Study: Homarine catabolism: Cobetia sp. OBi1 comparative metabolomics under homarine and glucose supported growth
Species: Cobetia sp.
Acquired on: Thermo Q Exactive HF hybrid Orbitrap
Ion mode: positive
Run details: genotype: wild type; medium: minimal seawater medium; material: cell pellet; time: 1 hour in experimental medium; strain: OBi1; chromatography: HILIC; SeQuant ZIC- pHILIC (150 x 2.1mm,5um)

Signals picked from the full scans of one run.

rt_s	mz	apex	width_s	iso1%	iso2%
642	343.054	1.8e4	6	-	-
642	385.020	1.6e4	8	-	-
643	151.012	1.7e4	48	-	-
643	132.965	1.6e4	47	-	-
643	140.126	1.5e4	45	-	-
643	129.139	1.4e4	5	-	-
643	396.395	1.4e4	54	-	-
644	96.064	2.0e4	17	-	-
644	210.197	1.7e4	59	-	-
644	188.958	1.4e4	22	-	-
645	99.045	5.7e4	13	-	-
645	134.100	5.3e4	8	-	-
645	116.107	4.7e4	80	-	-
645	332.083	4.4e4	10	-	-
645	126.055	3.5e4	11	-	-
645	316.150	3.1e4	9	-	-
645	356.155	2.3e4	11	-	-
645	63.064	1.8e4	21	-	-
645	174.112	1.8e4	9	-	-
645	215.102	1.7e4	8	-	-
646	147.541	6.2e4	6	-	-
646	69.034	5.9e4	9	-	-
646	107.034	5.3e4	12	-	-
646	284.860	2.4e4	9	-	-
646	124.061	1.5e4	8	-	-
646	95.079	1.3e4	10	-	-
647	112.040	5.1e4	14	-	-
647	81.034	2.4e4	12	-	-
647	222.098	2.2e4	5	-	-
647	250.025	2.2e4	9	-	-
647	105.954	2.0e4	52	-	-
647	260.053	1.9e4	9	-	-
647	133.063	1.5e4	12	-	-
648	94.046	5.1e4	69	-	-
648	82.066	5.0e4	10	-	-
648	150.084	3.3e4	9	-	-
648	129.940	2.3e4	7	-	-
648	420.332	1.6e4	18	-	-
648	61.062	1.5e4	18	-	-
649	205.130	5.6e4	10	-	-
649	61.048	4.2e4	19	-	-
649	142.123	1.9e4	15	-	-
649	66.035	1.5e4	22	-	-
650	162.009	5.1e4	52	-	-
650	132.078	2.8e4	16	-	-
650	188.055	2.6e4	8	-	-
650	85.053	2.2e4	7	-	-
650	123.092	2.2e4	12	-	-
652	415.156	9.1e4	10	-	-
652	146.614	6.1e4	11	-	-
652	147.541	5.1e4	5	-	-
652	386.146	4.3e4	7	-	-
652	129.665	4.3e4	10	-	-
652	85.042	3.8e4	10	-	-
652	139.058	3.3e4	69	-	-
652	391.285	3.0e4	23	-	-
652	358.164	2.2e4	5	-	-
652	581.130	9.6e4	9	-	-
652	252.144	7.5e4	81	-	-
652	293.146	6.7e4	8	-	-
652	95.013	4.6e4	5	-	-
652	91.055	2.7e4	18	-	-
653	177.055	7.3e4	69	-	-
653	309.130	5.8e4	11	-	-
653	100.087	2.5e4	60	-	-
654	437.138	9.7e4	8	-	-
654	274.274	8.9e4	106	-	-
654	149.077	3.8e4	10	-	-
654	105.045	3.3e4	9	-	-
655	139.988	5.2e4	7	-	-
656	84.058	8.5e4	35	-	-
656	313.051	8.0e4	14	-	-
657	107.061	5.8e4	20	-	-
657	256.104	5.2e4	10	-	-
657	290.269	4.2e4	24	-	-
658	81.045	6.9e4	100	-	-
658	413.987	4.1e4	9	-	-
659	203.053	9.0e4	17	-	-
659	103.956	5.0e4	13	-	-
660	72.045	1.0e5	16	-	-
660	84.058	9.8e4	7	-	-
660	131.118	6.9e4	211	-	-
660	130.967	4.9e4	12	-	-
660	114.068	4.1e4	10	-	-
660	60.067	3.5e4	14	-	-
661	73.077	7.6e4	71	-	-
661	264.023	7.0e4	6	-	-
661	353.055	6.1e4	16	-	-
662	114.079	8.5e4	10	-	-
662	69.045	5.2e4	17	-	-
663	207.018	9.1e4	16	-	-
663	467.111	8.5e4	10	-	-
663	208.064	5.9e4	9	-	-
663	232.120	5.0e4	15	-	-
663	513.144	4.8e4	12	-	-
664	147.984	5.1e4	26	-	-
664	136.087	7.6e4	16	-	-
664	95.069	4.0e4	11	-	-
665	85.077	4.8e4	103	-	-
666	100.087	2.6e4	13	-	-
667	178.986	6.3e4	13	-	-
667	132.102	5.3e4	103	-	-
667	61.048	5.1e4	49	-	-
668	138.092	6.1e4	18	-	-
668	122.097	5.6e4	508	-	-
668	62.982	4.0e4	9	-	-
668	96.064	3.5e4	11	-	-
669	103.956	5.7e4	41	-	-
669	139.988	5.4e4	7	-	-
669	89.080	5.3e4	139	-	-
669	399.038	4.5e4	9	-	-
669	268.085	4.1e4	10	-	-
669	354.099	3.8e4	14	-	-
669	237.911	2.7e4	21	-	-
670	411.990	7.9e4	119	-	-
670	272.970	4.0e4	10	-	-
670	150.014	4.0e4	5	-	-
670	289.187	3.8e4	8	-	-
670	112.087	3.0e4	8	-	-
670	433.052	2.2e4	8	-	-
670	109.077	2.1e4	8	-	-
671	686.099	9.2e4	12	-	-
671	307.043	2.8e4	7	-	-
671	97.992	2.6e4	13	-	-
671	89.072	2.6e4	13	-	-
672	161.092	4.6e4	18	-	-
672	341.104	4.2e4	11	-	-
672	88.040	4.1e4	8	-	-
672	313.144	3.3e4	9	-	-
672	93.045	3.0e4	16	-	-
672	94.042	2.2e4	11	-	-
672	312.041	2.2e4	8	-	-
673	180.044	3.9e4	10	-	-
673	189.124	3.4e4	8	-	-
673	234.035	3.1e4	6	-	-
675	393.030	8.2e4	15	-	-
675	222.117	3.0e4	6	-	-
675	382.130	2.6e4	10	-	-
675	230.248	2.5e4	11	-	-
675	277.200	2.3e4	7	-	-
675	680.480	1.1e4	4	-	-
676	260.027	7.4e4	11	-	-
676	123.056	7.3e4	38	-	-
676	239.139	6.5e4	167	-	-
676	570.130	5.8e4	7	-	-
676	228.027	5.6e4	8	-	-
676	316.023	5.3e4	8	-	-
676	132.077	2.3e4	6	-	-
676	592.112	2.2e4	9	-	-
676	139.050	1.6e4	5	-	-
676	85.040	1.2e4	5	-	-
676	254.019	7.9e4	12	-	-
676	475.083	3.6e4	12	-	-
676	398.015	1.8e4	7	-	-
677	337.124	6.4e4	9	-	-
677	250.051	3.2e4	8	-	-
677	158.165	2.3e4	7	-	-
677	133.134	1.9e4	7	-	-
677	132.965	1.6e4	9	-	-
677	331.077	1.5e4	5	-	-
678	148.528	3.6e4	6	-	-
679	668.157	4.9e4	7	-	-
679	173.021	4.4e4	8	-	-
679	407.081	3.5e4	10	-	-
679	91.055	3.2e4	10	-	-
679	269.035	2.7e4	9	-	-
679	455.065	2.6e4	8	-	-
679	91.051	2.4e4	14	-	-
679	85.051	2.3e4	8	-	-
679	427.151	2.2e4	7	-	-
679	101.108	2.1e4	11	-	-
679	125.108	2.0e4	10	-	-
679	113.046	1.3e4	7	-	-
680	355.935	7.0e4	97	-	-
680	140.011	5.8e4	13	-	-
680	646.175	4.5e4	7	-	-
680	413.987	3.9e4	18	-	-
680	225.207	3.6e4	78	-	-
680	523.147	3.3e4	11	-	-
680	116.071	2.4e4	10	-	-
680	346.047	2.1e4	6	-	-
680	251.992	2.0e4	9	-	-
680	385.099	2.0e4	5	-	-
680	690.138	1.8e4	6	-	-
680	369.005	1.7e4	7	-	-
681	98.985	8.2e4	12	-	-
681	88.113	7.6e4	130	-	-
681	290.269	3.6e4	26	-	-
681	385.086	2.5e4	12	-	-
681	136.022	2.1e4	11	-	-
681	101.079	1.4e4	7	-	-
682	95.086	1.6e4	10	-	-
683	363.117	3.5e4	14	-	-
683	127.050	2.2e4	11	-	-
684	218.068	6.7e4	15	-	-
685	359.148	6.9e4	16	-	-
685	147.892	6.0e4	15	-	-
685	144.077	5.6e4	27	-	-
685	296.117	5.6e4	19	-	-
685	211.057	4.7e4	13	-	-
